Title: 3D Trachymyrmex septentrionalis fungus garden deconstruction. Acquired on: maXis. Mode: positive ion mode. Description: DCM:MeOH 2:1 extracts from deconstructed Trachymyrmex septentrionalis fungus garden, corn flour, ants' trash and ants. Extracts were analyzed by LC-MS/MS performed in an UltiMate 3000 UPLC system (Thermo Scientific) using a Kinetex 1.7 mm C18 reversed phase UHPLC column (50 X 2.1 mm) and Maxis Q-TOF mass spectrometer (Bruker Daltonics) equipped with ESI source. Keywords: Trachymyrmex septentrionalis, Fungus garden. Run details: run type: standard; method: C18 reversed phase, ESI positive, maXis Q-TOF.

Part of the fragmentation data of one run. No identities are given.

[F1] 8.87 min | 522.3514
strong (>30%): 190.901 268.305 296.338 338.388 520.577
medium (5-30%): 140.067 150.094 213.192 254.284 256.270 259.240 270.274 270.320 271.320 310.104 314.973 333.172 339.376 355.119 375.366 379.223 506.474

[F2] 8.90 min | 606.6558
strong (>30%): 606.653
medium (5-30%): 267.268 296.336 298.310 323.332 352.392
weak (<5%): 184.893 193.192 282.279 282.323 297.338 324.332 336.066 338.353 340.396 354.373 356.376 461.204 557.497 590.642 591.650 604.659

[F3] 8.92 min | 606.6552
strong (>30%): 606.656
medium (5-30%): 111.121 267.270 284.331 352.395 590.659 604.657
weak (<5%): 180.185 206.894 219.216 268.273 282.312 296.301 296.332 298.312 298.347 300.332 318.197 323.326 323.343 591.656 604.553

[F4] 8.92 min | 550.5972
strong (>30%): 267.269 296.331 356.386
medium (5-30%): 107.967 109.100 111.120 124.090 239.241 268.270 269.309 282.276 283.315 284.328 285.323 286.302 286.335 297.335 298.310 311.332 357.382 548.581 548.623

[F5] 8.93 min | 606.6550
strong (>30%): 606.655
medium (5-30%): 267.270 296.331 323.333 352.390 604.669
weak (<5%): 95.086 107.969 110.100 185.895 284.325 298.312 298.353 325.099 326.386 340.385 353.391 354.371 356.397 438.102 590.653 603.549

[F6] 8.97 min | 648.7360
strong (>30%): 648.731
medium (5-30%): 98.987 217.039 440.238 553.410 592.666 646.709
weak (<5%): 111.979 239.081 341.401 358.354 378.408 419.144 485.223

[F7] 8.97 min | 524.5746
strong (>30%): 522.597 524.575
medium (5-30%): 187.054 190.905 268.270 268.296 269.305 296.329
weak (<5%): 107.967 170.098 212.235 247.243 506.570 510.454

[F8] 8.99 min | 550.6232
strong (>30%): 267.269 296.330 356.385 550.621
medium (5-30%): 109.106 112.094 149.130 268.266 268.299 282.281 282.318 284.335 297.336 298.310 300.321 338.376 493.992 534.599 548.616
weak (<5%): 180.178 283.301 296.290

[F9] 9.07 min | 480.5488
strong (>30%): 328.357 480.548
medium (5-30%): 226.216 282.278 310.347 329.361 356.390
weak (<5%): 198.186 211.100 225.229 254.249 256.297 283.281 310.308 338.373

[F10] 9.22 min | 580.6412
strong (>30%): 578.624 578.654 580.649
medium (5-30%): 180.066 230.080 239.229 268.291 270.312 284.328 293.174 295.304 296.266 296.319 297.294 300.324 301.324 310.305 324.360 353.386 371.163 562.623 577.632

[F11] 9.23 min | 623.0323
strong (>30%): 477.989 540.006 620.706 623.031
medium (5-30%): 287.945 289.944 331.952 351.959 373.965 393.970 413.977 415.971 455.987 457.983 475.994 541.009 558.018
weak (<5%): 291.937 311.951 329.956 333.948 559.015

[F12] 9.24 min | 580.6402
strong (>30%): 578.655 580.641
medium (5-30%): 115.074 267.256 268.296 270.315 281.289 282.313 283.285 283.323 285.333 296.331 300.326 301.120 323.330 324.364 329.379 338.346 352.397 562.614 578.483 578.570

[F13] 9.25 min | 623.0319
strong (>30%): 477.991 540.006 558.014 620.708 623.033
medium (5-30%): 269.936 289.945 331.954 333.952 349.964 351.959 353.950 393.971 413.979 415.971 455.988 457.983 475.993 541.008 559.018
weak (<5%): 291.938 478.987

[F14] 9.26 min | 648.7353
strong (>30%): 648.734
medium (5-30%): 134.999 189.130 231.123 245.188 259.092 263.117 270.278 300.326 301.332 332.093 340.386 342.402 441.272 508.582 538.282 592.683 646.722
weak (<5%): 142.899 285.332 311.146 353.357

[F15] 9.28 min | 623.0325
strong (>30%): 477.988 540.006 558.016 623.032
medium (5-30%): 204.975 269.940 289.945 331.954 351.960 373.965 393.969 413.977 415.972 455.988 457.983 475.993 541.009 620.706
weak (<5%): 352.944 395.970 478.982 559.026

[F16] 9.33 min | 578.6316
strong (>30%): 167.147 191.184 216.919 256.304 268.305 270.313 282.279 282.323 284.328 295.290 296.300 298.318 300.326 312.332 323.331 324.360 326.374 353.393 364.400 562.633 576.377 576.639

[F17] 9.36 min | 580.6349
strong (>30%): 578.656 580.636
medium (5-30%): 123.117 184.890 204.099 269.302 282.285 282.316 295.297 296.333 300.324 301.324 312.326 324.290 324.365 326.338 330.180 352.395 522.636 562.631
weak (<5%): 457.493 497.271

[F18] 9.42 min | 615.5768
strong (>30%): 615.581
medium (5-30%): 157.104 198.945 236.998 284.820 473.405 613.476 613.529 613.591
weak (<5%): 109.106 185.140 203.154

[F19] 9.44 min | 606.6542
strong (>30%): 606.653
medium (5-30%): 284.337 296.330 323.329 352.390
weak (<5%): 107.971 165.054 193.200 226.958 235.168 267.265 298.345 300.307 310.306 310.348 324.331 437.189 479.063 549.982 590.661 603.536 604.560

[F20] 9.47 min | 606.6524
strong (>30%): 606.655
medium (5-30%): 267.269 296.337 323.323 323.341 324.328 352.402 604.660
weak (<5%): 123.123 165.155 284.328 298.305 300.286 310.308 338.376 341.389 356.392 445.372 588.660 590.662 591.658 604.493

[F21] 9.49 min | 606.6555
strong (>30%): 606.658
medium (5-30%): 123.048 267.270 323.329 338.384 352.392 353.416 591.664 604.683
weak (<5%): 95.089 109.104 186.977 217.040 238.137 270.286 278.913 284.330 296.325 328.351 340.384 590.653 603.558

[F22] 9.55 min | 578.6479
strong (>30%): 300.325 578.648
medium (5-30%): 163.147 185.871 194.120 255.292 256.291 267.273 270.311 282.314 284.327 295.294 296.330 299.307 301.337 306.056 321.092 324.363 326.380 562.632 576.412 576.632

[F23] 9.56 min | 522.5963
strong (>30%): 522.594
medium (5-30%): 106.970 119.086 177.168 185.899 268.296 270.320 282.314 294.061 296.335 299.047 328.353 338.371 506.546 520.515 520.582
weak (<5%): 272.289 277.246 310.347 319.035 465.211 520.247

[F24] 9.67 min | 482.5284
strong (>30%): 328.358 480.549
medium (5-30%): 163.130 282.312 310.337 312.981 329.363 330.364 339.400 356.376 415.255 446.269
weak (<5%): 228.233 357.396

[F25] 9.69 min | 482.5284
strong (>30%): 328.356 480.549
medium (5-30%): 175.118 195.091 239.041 270.317 287.177 300.209 310.300 310.348 329.362 356.379 480.412 480.487

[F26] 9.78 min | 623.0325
strong (>30%): 477.991 540.006 620.705 623.032
medium (5-30%): 269.935 287.949 289.942 291.939 292.925 331.956 333.956 351.961 373.964 393.972 413.977 415.975 455.987 457.980 475.995 541.005 558.015 564.650

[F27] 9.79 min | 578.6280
strong (>30%): 578.623
medium (5-30%): 97.064 268.299 271.062 289.135 296.326 300.324 324.366 326.337 340.346 562.625 575.371 575.402 576.637
weak (<5%): 151.147 207.131 225.072 344.210 450.503

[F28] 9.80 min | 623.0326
strong (>30%): 393.969 455.987 475.996 477.985 540.005 558.021 620.704 623.032
medium (5-30%): 269.936 287.946 289.941 331.953 333.948 351.959 352.943 395.962 413.980 415.975 457.981 478.994 494.010 541.002

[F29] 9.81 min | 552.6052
strong (>30%): 267.265 296.329 356.389 550.626 552.605
medium (5-30%): 109.098 110.035 123.118 151.147 169.204 182.096 209.079 268.261 272.294 282.318 284.330 296.256 297.322 300.320 301.335 338.380 357.390

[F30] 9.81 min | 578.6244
strong (>30%): 300.328 578.619
medium (5-30%): 123.122 172.978 185.131 263.121 267.266 270.312 282.273 282.320 284.339 296.335 301.328 310.303 312.360 323.330 324.368 326.371 562.617 563.625 576.646

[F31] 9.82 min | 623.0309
strong (>30%): 477.990 540.007 620.707 623.030
medium (5-30%): 125.990 287.947 289.943 309.950 331.951 351.960 353.952 373.970 393.972 394.969 413.976 415.974 455.989 457.989 475.995 476.998 541.012 558.022

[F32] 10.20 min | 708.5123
strong (>30%): 495.267 551.326 552.331 607.389 663.451
medium (5-30%): 439.201 496.269 497.274 553.336 608.396 609.394 664.460 665.472
weak (<5%): 300.330 383.143

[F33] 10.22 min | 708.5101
strong (>30%): 495.265 496.269 551.329 552.332 607.390 663.451
medium (5-30%): 439.204 440.203 497.270 553.334 608.397 609.395 664.453 665.459

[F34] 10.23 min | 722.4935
strong (>30%): 495.265 551.331 607.387 685.434
medium (5-30%): 356.394 439.204 496.273 552.331 608.388 663.455 664.460
weak (<5%): 609.398 686.448

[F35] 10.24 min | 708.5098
strong (>30%): 495.264 551.327 552.331 607.391 608.394 663.451
medium (5-30%): 383.134 439.201 440.206 496.270 497.271 553.337 609.397 664.458 665.477
weak (<5%): 300.327

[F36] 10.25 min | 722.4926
strong (>30%): 495.267 551.327 552.328 607.389 608.389 685.429
medium (5-30%): 120.964 332.315 356.387 383.139 439.212 496.272 497.267 551.281 607.321 663.452 664.456 665.447 686.396 686.444 719.795
weak (<5%): 608.299

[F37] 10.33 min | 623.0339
strong (>30%): 477.990 540.008 558.017 620.704 623.032
medium (5-30%): 269.935 284.258 300.331 310.931 324.321 329.964 331.956 351.958 373.957 393.972 413.980 416.953 455.986 457.983 475.993 540.999 619.707

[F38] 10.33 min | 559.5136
strong (>30%): 559.512
medium (5-30%): 191.187 284.820 441.313 557.354
weak (<5%): 361.128

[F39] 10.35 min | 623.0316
strong (>30%): 477.985 540.005 558.016 620.706 623.035
medium (5-30%): 168.002 269.939 287.942 289.940 291.932 300.318 301.346 331.956 349.971 351.960 393.961 413.972 415.967 416.949 455.986 475.992 541.012

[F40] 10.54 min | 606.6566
strong (>30%): 606.652
medium (5-30%): 97.103 267.264 284.296 289.120 296.328 324.334 352.393 373.204 604.631
weak (<5%): 109.110 139.098 149.132 256.277 271.045 312.341 314.336 322.359 323.327 353.230 395.226 542.987

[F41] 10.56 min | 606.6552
strong (>30%): 606.655
medium (5-30%): 95.081 97.106 119.055 183.205 203.146 260.023 267.269 283.257 284.298 299.072 300.290 300.333 323.331 370.360 403.354 422.248 454.491 487.416 544.466 589.352 604.691

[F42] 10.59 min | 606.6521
strong (>30%): 267.268 268.270 284.289 285.302 285.332 296.335 323.333 340.391 352.391 370.361 402.263 404.365 410.257 415.277 587.057 604.668

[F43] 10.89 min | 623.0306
strong (>30%): 393.975 540.004 620.701 623.033
medium (5-30%): 245.938 247.937 269.938 282.321 284.322 287.942 289.943 311.953 351.958 373.959 415.972 416.942 455.993 457.996 475.990 477.998 493.998 558.028

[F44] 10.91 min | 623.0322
strong (>30%): 393.976 477.990 540.009 558.020 620.708 623.031
medium (5-30%): 254.915 269.934 282.314 300.327 329.962 331.966 340.351 413.969 415.971 455.978 475.999 539.950 541.034 559.037 621.395 621.418

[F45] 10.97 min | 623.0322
strong (>30%): 477.989 540.007 620.706 623.031
medium (5-30%): 123.015 191.976 289.949 300.327 331.954 333.944 339.396 341.385 393.976 413.975 415.975 416.956 455.989 457.994 475.991 478.994 541.006 558.014

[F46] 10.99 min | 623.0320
strong (>30%): 393.973 475.990 540.003 620.706 623.038
medium (5-30%): 247.936 300.285 300.326 334.926 336.947 351.967 373.969 391.976 413.966 413.987 455.998 457.988 477.993 479.020 541.001 558.014 621.435

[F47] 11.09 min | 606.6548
strong (>30%): 606.651
medium (5-30%): 95.090 109.030 176.065 182.968 267.265 268.263 270.312 284.298 285.302 296.335 323.327 324.352 328.371 338.383 340.361 352.378 356.389 405.009 562.944 604.639 604.676

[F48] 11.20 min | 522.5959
strong (>30%): 522.589
medium (5-30%): 201.121 215.072 244.254 269.305 272.999 282.301 312.369 356.393 388.264 506.572 520.580

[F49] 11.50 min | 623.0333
strong (>30%): 477.991 540.009 558.013 620.706 623.024
medium (5-30%): 245.936 284.328 287.948 300.331 310.936 329.959 331.955 332.931 351.952 353.955 393.970 413.967 455.988 457.977 475.998 494.008 620.642

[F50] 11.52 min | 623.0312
strong (>30%): 540.014 620.705 623.027
medium (5-30%): 204.975 212.915 226.938 300.323 329.962 331.954 333.953 351.964 352.954 373.967 393.979 395.966 413.978 415.979 455.974 475.992 477.989 478.998 558.016

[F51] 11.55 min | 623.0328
strong (>30%): 477.985 540.006 620.706 623.029
medium (5-30%): 125.993 254.284 287.952 289.946 290.933 291.937 300.329 349.965 352.919 393.972 413.973 433.999 455.994 476.000 541.036 558.018 559.025 620.632

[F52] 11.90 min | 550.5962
strong (>30%): 296.332 356.388
medium (5-30%): 95.088 114.128 133.977 209.027 209.081 239.240 267.266 268.260 268.791 282.315 284.332 295.305 298.305 300.327 338.381 352.399 357.388 393.118 530.257 548.631

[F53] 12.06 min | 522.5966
strong (>30%): 522.592
medium (5-30%): 268.299 270.318 282.301 282.321 284.285 296.333 347.174 520.562
weak (<5%): 269.301 284.325 285.336

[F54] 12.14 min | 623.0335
strong (>30%): 477.988 540.005 558.013 620.704 623.031
medium (5-30%): 274.928 287.950 290.934 291.941 329.952 331.953 351.961 353.953 393.971 413.977 415.974 455.984 457.977 475.993 478.991 541.007 559.018

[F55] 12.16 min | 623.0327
strong (>30%): 477.990 540.005 558.016 620.706 623.033
medium (5-30%): 125.993 289.942 290.924 291.940 331.952 351.961 353.956 373.957 393.969 395.969 413.976 415.972 455.987 457.981 475.989 478.992 541.013

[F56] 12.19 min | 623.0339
strong (>30%): 477.990 540.006 558.016 623.036
medium (5-30%): 125.990 226.953 287.950 289.945 290.926 329.954 331.953 333.945 351.960 354.948 393.972 395.970 413.975 415.974 455.991 475.994 541.005 620.702

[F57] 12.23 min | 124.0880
strong (>30%): 124.087
medium (5-30%): 107.063 108.067 122.102
weak (<5%): 106.068 110.058

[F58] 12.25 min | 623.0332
strong (>30%): 477.990 540.005 558.020 623.032
medium (5-30%): 125.994 216.924 267.938 287.950 289.951 290.931 331.951 351.959 393.968 395.969 413.980 415.970 455.986 457.980 475.991 479.001 541.005 620.705

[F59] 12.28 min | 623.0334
strong (>30%): 477.988 540.004 558.016 623.030
medium (5-30%): 226.955 289.935 331.952 351.959 373.964 393.972 413.977 415.969 455.989 457.980 475.991 541.006
weak (<5%): 125.994 158.965 216.921 290.929 311.945 494.008

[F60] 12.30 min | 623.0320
strong (>30%): 477.987 540.005 558.016 623.029
medium (5-30%): 331.955 351.958 353.955 393.969 413.977 415.971 455.986 457.981 475.998 478.993 541.009
weak (<5%): 267.942 289.945 290.921 291.937 395.963 411.981 456.991

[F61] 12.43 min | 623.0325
strong (>30%): 477.990 540.006 558.019 623.033
medium (5-30%): 289.943 331.956 351.960 393.971 413.976 415.974 455.988 457.983 475.994 541.008
weak (<5%): 269.936 311.951 353.961 373.965 395.967

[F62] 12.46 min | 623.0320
strong (>30%): 477.989 540.007 558.017 623.032
medium (5-30%): 289.943 331.954 351.960 393.971 413.977 415.972 455.989 457.984 475.995 541.011
weak (<5%): 287.948 329.960 353.955 478.987 559.019

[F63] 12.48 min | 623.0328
strong (>30%): 477.988 540.007 558.017 623.032
medium (5-30%): 289.943 331.953 351.959 373.964 393.970 413.977 415.971 455.987 457.985 475.993 478.988 541.008
weak (<5%): 329.957 333.949 353.957 559.019
